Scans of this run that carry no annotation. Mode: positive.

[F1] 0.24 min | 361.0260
HIGH: 127.0380,143.0185,145.0495,173.0296,183.0500,185.0310,263.0618,265.0762. TOP: 161.0296,203.0424.

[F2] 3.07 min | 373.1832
LOW: 144.1037,283.1528. MID: 203.0507,371.1705. TOP: 373.1835.

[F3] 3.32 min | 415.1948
LOW: 135.1177,173.0802,337.1617,415.1948. MID: 127.0738,155.0717,356.1760,358.1915. HIGH: 357.1861. TOP: 355.1740.

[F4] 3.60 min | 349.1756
LOW: 149.0971. MID: 135.1192,136.0639,138.0563,143.0885,153.1249,218.1349. TOP: 217.1349.

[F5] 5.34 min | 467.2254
LOW: 135.1158,196.0657,345.1674,467.2254. MID: 255.0838,348.1861,408.2077. HIGH: 195.0622,407.2047. TOP: 347.1829.

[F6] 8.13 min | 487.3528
LOW: 107.0823,123.1193,425.2766. MID: 93.0710,135.1160,319.2209,425.3034,427.2780,485.3180. TOP: 487.3593.

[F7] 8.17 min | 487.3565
MID: 121.0995,133.1029,135.1159,153.1291,301.2189,319.2245,425.2968,427.2770,485.3159. TOP: 487.3565.

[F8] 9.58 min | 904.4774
MID: 184.0745,306.9837,307.9829,599.5040,600.5074,604.5376,902.4796. TOP: 305.9793,603.5352,904.4769.

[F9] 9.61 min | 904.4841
MID: 188.0930,303.9898,306.9809,307.9831,599.4990,605.5354. HIGH: 604.5404,904.4762. TOP: 305.9801,603.5338.

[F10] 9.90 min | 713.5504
MID: 282.2784,334.2072,337.2787,600.5070. HIGH: 304.2636,576.5059,599.5035. TOP: 333.2043,575.5037,713.5518.

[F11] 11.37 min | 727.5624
LOW: 724.2529. MID: 334.2094. TOP: 333.2038,727.5652.

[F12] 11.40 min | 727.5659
MID: 334.2076. TOP: 333.2029,727.5624.

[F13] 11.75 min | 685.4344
TOP: 685.4369.

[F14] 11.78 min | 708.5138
MID: 439.2025,496.2699,609.3997. HIGH: 495.2656,552.3325,608.3951,664.4599. TOP: 551.3270,607.3932,663.4568.

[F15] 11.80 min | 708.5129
MID: 439.1992,496.2722,609.4025. HIGH: 552.3326,608.3978,664.4525. TOP: 495.2677,551.3303,607.3922,663.4536.

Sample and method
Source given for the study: food metagenome
Acquired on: maXis
Preparation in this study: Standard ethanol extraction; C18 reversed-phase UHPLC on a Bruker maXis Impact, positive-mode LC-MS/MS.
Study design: Untargeted metabolomics of diverse complex food samples, including condiments, sauces, spices and sweeteners, extracted with ethanol. The study is a survey of food chemistry with no designed group comparison.
Extract: ethanol
Method: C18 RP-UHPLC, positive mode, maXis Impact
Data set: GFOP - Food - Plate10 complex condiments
